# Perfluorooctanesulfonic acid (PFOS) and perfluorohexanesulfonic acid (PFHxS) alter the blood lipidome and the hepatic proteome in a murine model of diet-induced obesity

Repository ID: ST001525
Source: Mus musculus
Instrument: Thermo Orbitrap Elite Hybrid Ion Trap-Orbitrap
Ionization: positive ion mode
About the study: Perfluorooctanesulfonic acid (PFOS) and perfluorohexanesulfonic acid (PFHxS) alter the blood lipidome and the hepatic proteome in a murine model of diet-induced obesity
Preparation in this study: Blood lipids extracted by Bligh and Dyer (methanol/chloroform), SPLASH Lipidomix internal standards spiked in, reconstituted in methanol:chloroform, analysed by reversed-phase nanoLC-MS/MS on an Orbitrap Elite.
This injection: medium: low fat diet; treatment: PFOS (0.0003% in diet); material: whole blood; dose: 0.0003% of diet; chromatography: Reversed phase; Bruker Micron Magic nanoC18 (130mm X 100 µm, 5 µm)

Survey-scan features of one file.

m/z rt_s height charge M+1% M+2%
393.210 9 4.8e5 - - -
389.178 9 5.8e4 - - -
363.163 9 3.2e4 - - -
352.267 14 7.2e4 - - -
413.215 31 5.6e5 - - -
381.188 31 4.9e5 - - -
351.178 31 4.0e5 - - -
399.199 31 3.1e5 - - -
407.204 31 2.4e5 - - -
397.184 31 1.3e5 - - -
353.158 31 9.8e4 - - -
473.236 31 6.2e4 - - -
385.184 31 5.8e4 - - -
489.071 35 2.2e6 1 23 -
413.074 35 1.9e6 1 17 -
565.069 35 8.4e5 - - -
353.070 35 7.5e5 - - -
383.204 35 5.2e5 - - -
365.193 35 5.0e5 - - -
391.209 35 3.9e5 - - -
395.241 35 3.5e5 - - -
367.209 35 3.0e5 - - -
393.225 35 2.4e5 - - -
389.194 35 1.9e5 - - -
536.165 42 3.3e7 1 48 26
519.139 42 2.1e7 1 44 25
541.121 42 2.1e7 1 43 23
415.037 42 1.3e7 1 23 16
540.158 42 6.0e5 - - -
523.131 42 4.1e5 - - -
503.107 45 3.7e7 1 42 23
376.259 45 3.4e7 1 22 2
398.241 45 2.3e7 1 20 2
475.364 45 1.7e6 1 30 -
691.137 45 1.3e6 1 60 -
397.220 45 1.2e6 - - -
915.172 45 8.5e5 1 68 54
507.100 45 7.3e5 - - -
437.236 45 6.1e5 - - -
393.210 45 4.8e5 - - -
405.225 45 3.9e5 - - -
639.089 45 3.4e5 - - -
423.235 45 3.2e5 - - -
695.132 45 3.0e5 - - -
543.100 45 2.9e5 - - -
497.272 45 2.6e5 - - -
619.134 45 2.1e5 - - -
433.256 45 2.0e5 - - -
439.230 45 2.0e5 - - -
610.312 45 1.9e5 - - -
351.091 48 1.1e7 1 4 10
763.177 48 5.5e6 - - -
352.090 48 1.5e6 - - -
563.089 48 9.7e5 1 33 19
427.089 48 9.0e5 - - -
684.202 48 6.2e5 1 58 43
617.118 48 5.7e5 1 53 -
481.262 48 4.5e5 - - -
691.173 48 4.1e5 1 58 55
531.118 48 4.0e5 - - -
407.240 48 3.3e5 - - -
689.158 48 3.1e5 - - -
481.277 48 2.7e5 - - -
547.094 48 2.7e5 - - -
537.535 48 2.7e5 - - -
375.214 48 2.4e5 - - -
473.076 48 2.4e5 - - -
433.204 48 2.3e5 - - -
1091.276 51 7.5e5 - - -
569.314 51 4.7e5 - - -
431.092 51 3.4e5 - - -
681.134 51 2.5e5 - - -
566.286 51 2.2e5 - - -
565.053 51 2.0e5 - - -
465.246 51 1.8e5 - - -
487.092 54 3.2e6 1 28 19
693.135 54 5.1e5 - - -
988.209 54 3.1e5 - - -
577.106 54 2.6e5 - - -
621.113 54 2.1e5 - - -
1210.267 54 2.0e5 - - -
1077.261 58 3.1e7 1 100 94
1038.270 58 2.8e7 - - -
1040.268 58 1.5e7 - - -
783.166 58 4.1e6 1 67 45
1042.265 58 3.6e6 1 36 15
764.177 58 3.2e6 1 78 33
409.175 58 2.0e6 - - -
387.193 58 1.8e6 - - -
1021.238 58 1.3e6 - - -
1023.237 58 9.7e5 1 65 37
778.211 58 6.1e5 1 55 -
1093.276 58 6.1e5 - - -
763.217 58 3.9e5 - - -
746.189 58 3.2e5 - - -
455.120 58 2.9e5 - - -
693.153 58 2.8e5 - - -
875.179 58 2.6e5 - - -
1085.254 58 2.4e5 - - -
637.108 61 8.9e5 1 37 -
615.139 61 3.6e5 - - -
713.107 61 2.9e5 - - -
787.125 61 2.6e5 - - -
661.654 61 2.5e5 - - -
706.538 61 2.3e5 - - -
1138.249 61 2.3e5 - - -
411.094 64 1.0e8 1 34 18
389.112 64 2.2e6 1 21 -
415.087 64 9.0e5 - - -
608.363 64 5.2e5 - - -
605.136 64 3.7e5 - - -
613.340 64 2.8e5 - - -
488.216 64 2.4e5 - - -
861.200 64 2.2e5 - - -
1155.384 64 2.2e5 - - -
1037.269 67 2.8e7 - - -
1039.268 67 2.5e7 - - -
425.109 67 1.1e7 1 24 14
741.195 67 9.9e6 1 61 -
1041.266 67 7.6e6 - - -
931.203 67 1.0e6 1 93 79
800.182 67 1.0e6 - - -
394.162 67 7.7e5 - - -
1264.322 67 6.2e5 - - -
762.602 67 5.5e5 - - -
755.153 67 3.2e5 - - -
561.111 71 6.6e6 1 31 22
725.163 71 2.2e6 - - -
1022.238 71 1.2e6 - - -
735.573 71 9.7e5 - - -
1191.301 71 6.2e5 - - -
728.162 71 4.2e5 - - -
802.180 71 3.7e5 - - -
812.616 71 2.2e5 - - -
762.218 74 9.6e5 - - -
711.127 74 6.3e5 - - -
713.125 77 2.8e5 - - -
963.251 84 1.1e7 1 89 71
1185.306 84 6.0e6 1 113 103
743.192 84 4.2e6 1 49 18
734.569 84 2.3e6 - - -
1259.325 84 2.3e6 1 122 -
726.164 84 1.4e6 1 70 -
801.180 84 7.2e5 - - -
653.124 84 5.9e5 1 56 -
746.605 84 5.9e5 - - -
1095.253 84 5.5e5 1 73 80
471.060 84 4.1e5 - - -
797.182 84 3.1e5 - - -
485.113 88 2.2e8 1 42 24
445.120 88 3.8e7 1 27 18
429.089 88 3.5e7 1 23 15
1111.287 88 1.3e7 1 109 98
815.213 88 9.9e6 - - -
357.067 88 9.6e6 - - -
463.131 88 8.6e6 1 23 18
889.232 88 6.4e6 1 78 58
359.028 88 5.3e6 1 23 17
788.616 88 4.6e6 1 50 -
577.126 88 4.3e6 1 45 28
760.585 88 3.2e6 1 44 -
489.105 88 2.9e6 1 17 -
818.211 88 2.8e6 - - -
593.157 88 2.5e6 1 46 30
489.055 88 2.4e6 1 32 25
786.600 88 2.1e6 1 55 -
651.145 88 1.7e6 1 47 37
480.158 88 1.5e6 - - -
784.585 88 1.5e6 1 52 -
667.176 88 1.5e6 1 69 30
400.985 88 1.5e6 1 21 21
799.182 88 1.5e6 - - -
753.613 88 1.3e6 1 64 -
521.118 88 1.3e6 1 34 -
374.097 88 1.2e6 - - -
373.080 88 1.2e6 1 27 -
475.004 88 1.2e6 1 32 23
562.235 88 1.1e6 - - -
563.074 88 1.0e6 1 49 -
501.107 88 1.0e6 - - -
783.572 88 9.9e5 - - -
609.309 88 9.7e5 - - -
565.282 88 9.1e5 - - -
447.099 88 8.7e5 - - -
524.371 88 8.3e5 1 40 -
947.219 88 8.2e5 1 82 64
521.257 88 7.5e5 - - -
579.106 88 7.2e5 1 39 -
814.632 88 7.2e5 - - -
732.553 88 6.7e5 1 47 -
418.995 88 6.6e5 - - -
653.335 88 6.4e5 - - -
477.231 88 6.2e5 - - -
431.068 88 6.1e5 - - -
637.093 88 5.9e5 - - -
549.022 88 5.8e5 - - -
785.146 88 5.5e5 - - -
697.361 88 5.5e5 - - -
525.288 88 5.2e5 - - -
1118.283 88 4.5e5 - - -
875.199 88 4.2e5 - - -
679.155 88 3.8e5 - - -
1265.321 88 3.8e5 - - -
763.605 88 3.7e5 - - -
433.082 88 3.7e5 - - -
712.127 88 3.6e5 - - -
736.576 88 3.0e5 - - -
1333.343 88 2.9e5 1 130 -
565.053 88 2.9e5 - - -
741.387 88 2.9e5 - - -
1192.303 88 2.7e5 - - -
910.216 88 2.6e5 - - -
449.114 91 4.1e5 - - -
807.572 91 3.5e5 - - -
565.566 91 3.4e5 - - -
753.174 91 3.3e5 - - -
1166.296 91 3.0e5 - - -
766.537 91 2.6e5 - - -
635.129 94 7.1e6 1 45 29
595.137 94 1.5e6 1 41 27
711.164 94 5.7e5 - - -
834.600 94 5.1e5 1 51 -
987.210 94 3.2e5 - - -
758.222 96 2.0e7 1 65 43
1005.221 96 1.4e6 1 91 82
1117.283 96 8.9e5 - - -
1001.264 96 4.1e5 1 87 -
815.635 96 3.6e5 - - -
523.114 96 3.5e5 - - -
727.143 96 3.5e5 - - -
786.147 96 3.3e5 - - -
1374.337 96 2.5e5 - - -
816.214 99 7.0e6 1 72 -
708.169 99 6.2e6 1 64 26
610.184 99 2.0e6 1 49 31
759.572 99 2.0e6 - - -
1299.318 99 1.6e6 1 115 -
819.209 99 1.1e6 - - -
873.200 99 7.6e5 1 71 -
1092.277 99 7.0e5 - - -
914.213 99 5.0e5 - - -
934.221 99 4.7e5 - - -
1136.246 99 4.3e5 1 101 72
603.157 99 4.3e5 - - -
1135.245 99 3.3e5 - - -
765.156 101 1.9e7 1 62 44
499.128 101 1.4e7 1 29 17
1059.250 101 5.5e5 - - -
1163.339 101 4.4e5 - - -
1017.259 101 2.9e5 - - -
1151.280 104 1.2e7 1 109 102
781.187 104 9.6e6 1 61 40
1003.243 104 7.6e6 1 92 71
929.224 104 5.7e6 1 87 64
1225.299 104 4.8e6 1 119 -
837.195 104 3.9e6 1 65 51
575.126 104 2.3e6 1 34 -
985.232 104 2.3e6 1 90 70
911.214 104 1.9e6 1 87 65
1061.229 104 1.6e6 1 91 74
780.551 104 9.5e5 1 58 -
649.145 104 7.4e5 1 55 -
869.221 104 7.4e5 1 65 54
1060.249 104 7.1e5 - - -
648.166 104 6.0e5 - - -
1133.268 104 5.8e5 1 98 90
790.622 104 5.3e5 - - -
1094.276 104 4.9e5 - - -
721.184 104 4.9e5 - - -
808.584 104 4.8e5 - - -
439.125 104 4.4e5 - - -
699.163 104 3.5e5 - - -
1165.295 104 3.1e5 - - -
1375.337 104 2.6e5 - - -
855.206 107 1.8e7 1 74 53
707.168 107 1.2e7 - - -
980.277 107 1.0e7 1 88 70
1220.343 107 6.6e6 1 111 107
924.269 107 5.8e6 1 76 57
758.569 107 4.5e6 - - -
1054.296 107 2.9e6 1 84 57
913.193 107 2.6e6 1 78 60
1056.272 107 2.4e6 1 102 92
1294.362 107 2.4e6 1 111 -
782.568 107 2.1e6 - - -
1128.314 107 1.9e6 1 103 81
810.600 107 1.5e6 1 49 -
705.190 107 8.9e5 - - -
706.190 107 6.6e5 - - -
820.208 107 4.9e5 - - -
649.162 107 4.5e5 - - -
804.551 107 4.5e5 - - -
790.247 107 4.4e5 - - -
1368.380 107 3.5e5 1 114 -
1235.359 107 2.8e5 - - -
1072.306 110 1.9e7 1 98 93
1146.325 110 1.6e7 1 105 97
998.287 110 8.2e6 1 87 71
1086.321 110 1.2e6 1 99 94
1131.294 110 5.0e5 1 106 -
874.261 110 4.7e5 1 74 -
756.552 110 4.3e5 - - -
1012.303 110 4.2e5 1 101 -
760.201 113 2.8e7 1 66 45
832.240 113 2.7e7 1 82 56
850.250 113 1.7e7 1 73 53
906.258 113 1.0e7 1 84 60
702.213 113 7.1e6 1 53 32
776.232 113 7.0e6 1 72 42
908.237 113 3.9e6 1 72 57
700.234 113 1.1e6 1 51 -
852.229 113 9.4e5 1 78 55
774.216 113 7.3e5 - - -
686.182 113 6.1e5 - - -
1008.242 113 5.9e5 - - -
806.568 113 5.9e5 - - -
1160.339 113 5.8e5 1 100 103
982.255 113 5.1e5 - - -
611.169 113 4.5e5 - - -
604.354 113 4.2e5 - - -
988.210 113 3.4e5 - - -
560.328 113 3.4e5 - - -
513.144 113 3.3e5 - - -
1205.311 113 3.2e5 - - -
628.195 116 9.4e6 1 44 27
857.185 116 2.3e6 1 73 55
494.173 116 1.5e6 1 30 -
642.210 116 1.3e6 1 46 28
529.139 116 1.2e6 - - -
864.266 116 9.4e5 1 76 54
545.079 116 8.2e5 - - -
664.463 116 6.0e5 - - -
648.380 116 4.5e5 - - -
984.254 116 3.8e5 - - -
633.150 119 2.2e7 1 44 27
647.165 119 1.3e6 - - -
576.410 119 7.4e5 - - -
620.437 119 7.3e5 - - -
716.229 119 4.9e5 - - -
545.116 119 4.3e5 - - -
477.230 119 3.8e5 - - -
543.099 119 3.6e5 - - -
692.406 119 3.2e5 - - -
695.655 122 8.3e5 2 90 -
501.603 122 6.7e5 - - -
695.154 122 5.4e5 - - -
477.146 122 5.4e5 - - -
636.254 122 3.8e5 - - -
520.333 122 3.6e5 - - -
559.131 124 2.9e8 1 51 35
554.176 124 5.0e7 1 45 22
519.139 124 1.4e7 1 33 22
537.149 124 7.4e6 1 35 24
621.136 124 4.2e6 2 102 -
658.646 124 2.8e6 2 105 -
374.097 124 2.0e6 - - -
630.151 124 1.5e6 2 93 -
358.066 124 1.2e6 - - -
539.210 124 1.1e6 1 30 -
473.099 124 1.1e6 2 64 -
558.169 124 1.0e6 - - -
505.087 124 8.8e5 - - -
704.670 124 8.4e5 2 65 -
596.197 124 6.4e5 - - -
704.170 124 6.0e5 - - -
359.064 124 5.9e5 - - -
575.622 124 5.6e5 - - -
544.107 124 5.1e5 - - -
871.171 124 4.7e5 - - -
534.254 124 4.2e5 - - -
546.079 124 4.1e5 - - -
625.246 124 3.6e5 - - -
564.359 124 3.5e5 - - -
383.204 124 3.4e5 - - -
515.123 124 3.2e5 - - -
355.070 127 6.5e7 1 21 15
373.098 127 1.7e7 1 3 5
547.118 127 6.8e6 2 98 -
584.127 127 6.8e6 2 93 -
563.124 127 6.6e6 1 22 -
568.191 127 4.2e6 1 36 19
436.089 127 2.8e6 2 70 -
658.145 127 2.0e6 - - -
510.108 127 1.9e6 2 77 -
621.102 127 1.7e6 1 40 23
393.286 127 1.4e6 - - -
593.141 127 1.3e6 2 94 -
427.084 127 1.2e6 2 67 -
667.160 127 1.0e6 2 106 -
427.059 127 1.0e6 - - -
353.040 127 9.3e5 - - -
464.094 127 6.9e5 2 76 -
539.102 127 5.7e5 - - -
538.112 127 5.0e5 2 81 -
438.931 127 4.0e5 - - -
357.049 127 3.5e5 - - -
575.096 129 7.5e6 1 34 27
573.147 129 6.4e6 1 38 22
391.064 129 2.5e6 2 57 -
709.148 129 2.3e6 1 56 43
